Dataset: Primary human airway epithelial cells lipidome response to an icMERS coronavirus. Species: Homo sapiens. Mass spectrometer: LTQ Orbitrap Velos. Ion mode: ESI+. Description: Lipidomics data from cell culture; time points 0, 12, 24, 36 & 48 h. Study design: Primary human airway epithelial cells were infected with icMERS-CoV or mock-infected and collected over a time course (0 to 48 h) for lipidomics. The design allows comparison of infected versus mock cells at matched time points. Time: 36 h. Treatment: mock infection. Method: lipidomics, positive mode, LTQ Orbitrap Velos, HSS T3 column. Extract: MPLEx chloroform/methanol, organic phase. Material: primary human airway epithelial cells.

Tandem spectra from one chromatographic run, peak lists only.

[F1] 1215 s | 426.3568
367.349[100]
409.385[76]
408.378[30]
265.276[26]
283.212[25]
297.260[19]
311.257[16]
247.241[15]
269.189[12]
255.138[10]

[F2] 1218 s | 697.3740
611.324[100]
559.416[48]
369.181[26]
311.295[25]
104.107[18]
459.245[8]
243.149[6]
495.132[6]
555.270[6]
517.181[6]

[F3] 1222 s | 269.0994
251.180[100]
269.103[49]
233.226[45]
209.186[12]
211.259[11]
237.283[10]
252.224[8]
109.093[8]
123.145[8]
149.062[7]

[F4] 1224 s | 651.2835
595.289[100]
633.349[43]
577.272[14]
581.387[5]
596.133[2]
521.281[1]
203.094[1]
525.350[1]
369.285[1]
593.668[1]

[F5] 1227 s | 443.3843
425.406[100]
426.416[43]
385.238[34]
383.329[24]
407.316[11]
386.199[10]
399.354[10]
387.188[9]
323.232[9]
398.346[9]

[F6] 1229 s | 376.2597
358.278[100]
293.245[26]
359.209[26]
348.433[13]
316.244[13]
320.226[13]
302.217[11]
313.335[10]
341.200[8]
330.277[8]

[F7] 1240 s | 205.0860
149.052[100]
135.058[54]
187.129[28]
163.205[26]
188.192[19]
177.078[18]
121.078[14]
188.999[9]
107.040[9]
203.039[9]

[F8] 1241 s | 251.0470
233.182[100]
154.150[43]
234.248[14]
209.100[11]
175.144[9]
194.227[9]
123.106[8]
195.207[8]
205.152[8]
191.175[8]

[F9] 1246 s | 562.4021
544.488[100]
545.519[57]
503.321[55]
504.468[43]
450.418[26]
501.256[20]
543.553[20]
502.455[20]
527.426[19]
499.462[17]

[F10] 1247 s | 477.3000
434.235[100]
102.128[33]
239.106[17]
365.177[15]
433.231[14]
416.224[12]
364.175[10]
421.241[5]
314.277[4]
363.169[3]

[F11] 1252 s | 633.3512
216.123[100]
633.352[65]
419.231[63]
123.117[25]
136.053[22]
383.254[12]
570.351[7]
597.375[6]
100.076[6]
218.131[5]

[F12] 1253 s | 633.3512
597.453[100]
419.272[47]
216.080[21]
567.445[6]
383.347[6]
501.396[3]
598.327[3]
298.296[3]
570.450[3]
615.491[2]

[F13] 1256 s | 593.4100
535.417[100]
575.574[55]
533.441[22]
576.540[14]
534.424[12]
585.272[9]
517.560[9]
481.448[8]
463.338[7]
536.370[7]

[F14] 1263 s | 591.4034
533.387[100]
574.415[55]
573.436[32]
515.449[13]
505.267[9]
501.700[7]
532.447[7]
531.429[7]
427.359[6]
479.420[6]

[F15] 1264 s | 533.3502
392.292[100]
515.430[24]
477.259[15]
391.342[10]
524.851[10]
475.533[8]
473.373[7]
516.387[7]
472.320[5]
313.280[5]

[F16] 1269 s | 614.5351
502.506[100]
597.546[29]
475.484[27]
460.509[10]
501.506[8]
415.307[4]
140.139[4]
503.521[3]
363.340[3]
599.595[2]

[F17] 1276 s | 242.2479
225.158[100]
224.231[63]
207.147[62]
189.147[34]
182.219[29]
128.099[16]
206.217[10]
214.244[8]
156.037[7]
225.971[6]

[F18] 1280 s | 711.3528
653.299[100]
283.263[36]
597.236[26]
711.347[22]
369.182[17]
313.121[3]
367.175[3]
321.129[3]
102.128[2]
559.747[2]

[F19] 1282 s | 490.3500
351.320[100]
378.322[58]
472.443[17]
377.427[13]
473.405[12]
471.814[7]
266.162[6]
455.309[5]
239.211[5]
434.496[4]

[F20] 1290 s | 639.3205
611.426[100]
583.396[20]
369.252[10]
612.074[7]
621.388[5]
433.236[4]
527.307[1]
555.395[1]
387.265[1]

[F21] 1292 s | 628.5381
583.516[100]
460.411[27]
628.537[27]
598.538[2]
140.143[2]
486.427[1]
124.112[1]
541.482[1]

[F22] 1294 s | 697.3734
639.319[100]
611.324[63]
369.182[35]
697.373[30]
583.256[18]
433.153[9]
313.121[4]
235.125[4]
621.312[4]
387.195[3]

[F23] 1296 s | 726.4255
369.183[100]
611.326[59]
181.026[26]
639.322[25]
184.072[19]
377.091[16]
583.256[14]
433.153[14]
313.121[10]
555.258[10]

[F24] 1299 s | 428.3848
309.280[100]
343.129[98]
321.337[71]
197.764[69]
98.984[62]
411.012[61]
361.969[59]
308.330[57]
265.116[53]

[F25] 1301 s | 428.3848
410.394[100]
411.420[86]
341.089[40]
365.399[39]
318.996[37]
383.340[36]
270.253[29]
285.266[18]
370.423[18]
393.336[16]

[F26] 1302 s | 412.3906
109.101[100]
128.070[62]
394.371[58]
147.112[55]
123.117[54]
130.085[54]
290.183[45]
149.060[45]
97.101[40]
95.085[38]

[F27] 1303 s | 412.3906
395.285[100]
394.365[65]
335.143[21]
352.413[18]
377.339[13]
307.116[12]
299.187[11]
349.369[10]
348.356[9]
354.314[9]

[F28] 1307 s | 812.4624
207.998[100]
156.138[37]
605.548[26]
184.073[24]
174.149[17]
120.966[14]
627.533[10]
639.321[4]
98.096[3]
110.021[3]

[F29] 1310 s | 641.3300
613.332[100]
370.186[47]
371.188[42]
641.327[40]
369.182[26]
585.264[22]
181.026[13]
435.159[12]
434.157[11]
557.270[9]

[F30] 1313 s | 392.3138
374.318[100]
262.181[89]
250.143[41]
221.149[15]
220.144[12]
375.281[12]
222.189[9]
276.199[9]
261.154[8]
347.319[7]

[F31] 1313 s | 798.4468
142.123[100]
160.133[21]
184.073[10]
168.138[8]
369.181[8]
611.323[7]
207.997[6]
138.127[5]
622.965[4]
250.205[4]

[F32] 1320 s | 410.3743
392.298[100]
352.306[97]
393.314[40]
374.295[17]
351.347[12]
309.225[10]
375.378[9]
353.302[9]
350.374[8]
336.259[8]

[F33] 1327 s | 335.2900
317.324[100]
299.337[24]
95.087[12]
235.298[11]
109.136[11]
279.348[11]
179.164[10]
289.353[10]
318.248[9]
151.157[9]

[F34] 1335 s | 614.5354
502.460[100]
475.430[30]
597.499[23]
503.408[20]
415.268[14]
460.432[12]
501.445[11]
596.491[7]
476.496[6]
357.036[5]

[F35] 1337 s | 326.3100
298.312[100]
308.309[10]
284.218[3]
299.110[3]
309.330[2]

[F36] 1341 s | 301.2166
283.261[100]
217.105[64]
259.287[16]
135.047[13]
149.105[12]
243.169[11]
189.170[10]
227.231[9]
241.252[9]
240.227[8]

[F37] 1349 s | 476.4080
364.307[100]
441.406[20]
459.331[15]
365.268[11]
420.288[8]
321.331[7]
458.431[6]
209.143[4]
433.304[3]
235.121[3]

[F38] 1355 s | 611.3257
369.183[100]
181.026[52]
611.327[52]
243.151[31]
331.131[18]
555.269[17]
177.164[14]
285.010[12]
313.120[12]
356.071[11]

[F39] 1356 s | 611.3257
369.165[100]
555.303[85]
356.077[69]
355.043[45]
433.170[20]
387.191[14]
593.483[13]
594.328[7]
556.363[6]
331.222[6]

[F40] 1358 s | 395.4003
140.096[100]
377.327[79]
378.318[20]
339.118[16]
335.280[12]
321.375[11]
154.998[8]
359.375[8]
138.135[6]
322.383[6]

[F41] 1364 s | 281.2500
263.215[100]
235.205[55]
207.148[21]
245.197[16]
197.143[14]
165.145[11]
151.114[11]
264.212[10]
183.132[10]
169.108[10]

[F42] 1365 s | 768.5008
453.323[100]
721.579[80]
571.349[54]
481.409[48]
399.292[40]
567.518[22]
371.318[18]
693.633[16]
751.570[14]
198.202[8]

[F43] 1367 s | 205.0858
135.005[100]
149.108[98]
163.102[61]
187.098[57]
121.125[28]
188.133[20]
146.999[13]
128.045[8]
145.015[8]
177.166[7]

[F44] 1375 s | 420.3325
403.282[100]
171.174[34]
266.303[21]
404.139[1]
266.948[1]

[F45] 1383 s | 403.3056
385.323[100]
171.119[94]
283.245[50]
329.188[47]
284.247[30]
386.286[16]
343.317[15]
347.255[15]
181.134[12]
244.303[11]

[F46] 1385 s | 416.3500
297.293[100]
398.393[47]
283.290[39]
399.409[30]
361.271[12]
176.973[12]
353.334[10]
358.307[9]
298.251[7]
356.313[6]

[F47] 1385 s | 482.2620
421.209[100]
104.107[71]
482.261[63]
167.980[48]
184.073[13]
439.219[4]
133.086[3]
125.000[3]
240.100[2]
283.176[2]

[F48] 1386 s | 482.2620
421.230[100]
465.396[31]
464.406[13]
167.911[9]
104.062[9]
422.242[6]
283.162[5]
463.420[5]
447.465[3]
439.360[2]

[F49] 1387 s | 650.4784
633.510[100]
184.001[38]
307.233[32]
632.767[11]
589.471[2]
530.477[2]
439.428[2]
634.425[1]
631.637[1]
565.376[1]

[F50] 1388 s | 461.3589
419.247[100]
350.266[12]
418.241[10]
444.346[8]
100.112[6]
401.240[6]
176.994[6]
99.043[5]
374.347[5]
444.388[5]

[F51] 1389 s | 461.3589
445.178[100]
444.348[47]
419.245[33]
401.263[15]
405.450[8]
418.254[8]
426.674[7]
350.332[6]
417.388[6]
377.076[6]

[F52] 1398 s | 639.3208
611.395[100]
583.338[29]
369.219[12]
621.371[5]
433.207[4]
612.232[4]
527.267[2]
555.425[1]
584.051[1]

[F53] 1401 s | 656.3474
580.630[100]
598.635[52]
543.549[43]
638.607[33]
639.520[32]
502.516[30]
544.479[27]
535.544[15]
579.440[12]
599.750[12]

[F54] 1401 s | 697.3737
639.321[100]
369.182[38]
577.519[37]
311.295[37]
611.325[34]
599.504[29]
433.152[28]
583.260[16]
120.966[14]
95.086[10]

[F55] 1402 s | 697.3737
639.464[100]
599.647[26]
679.036[9]
679.795[8]
610.411[7]
680.508[7]
637.676[4]
640.670[3]
577.675[3]
598.690[3]

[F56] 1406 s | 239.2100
221.147[100]
182.147[35]
222.128[29]
124.104[14]
167.122[12]
196.105[11]
138.076[11]
164.133[9]
139.095[9]
166.115[9]

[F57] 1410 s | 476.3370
363.274[100]
195.138[45]
321.276[44]
364.279[39]
460.376[21]
209.151[13]
403.355[9]
461.379[8]
322.279[8]
109.101[6]

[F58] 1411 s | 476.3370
459.394[100]
403.264[44]
363.323[30]
364.335[17]
458.562[14]
420.322[13]
321.325[10]
460.444[7]
457.445[4]
461.512[4]

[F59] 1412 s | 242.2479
242.247[100]
224.257[24]
182.220[22]
200.236[21]
225.166[17]
128.116[10]
184.159[6]
142.178[4]
186.207[4]
170.134[4]

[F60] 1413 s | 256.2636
238.211[100]
196.234[77]
239.155[67]
197.214[16]
220.278[14]
156.180[14]
221.243[13]
137.040[12]
200.235[11]
199.237[11]
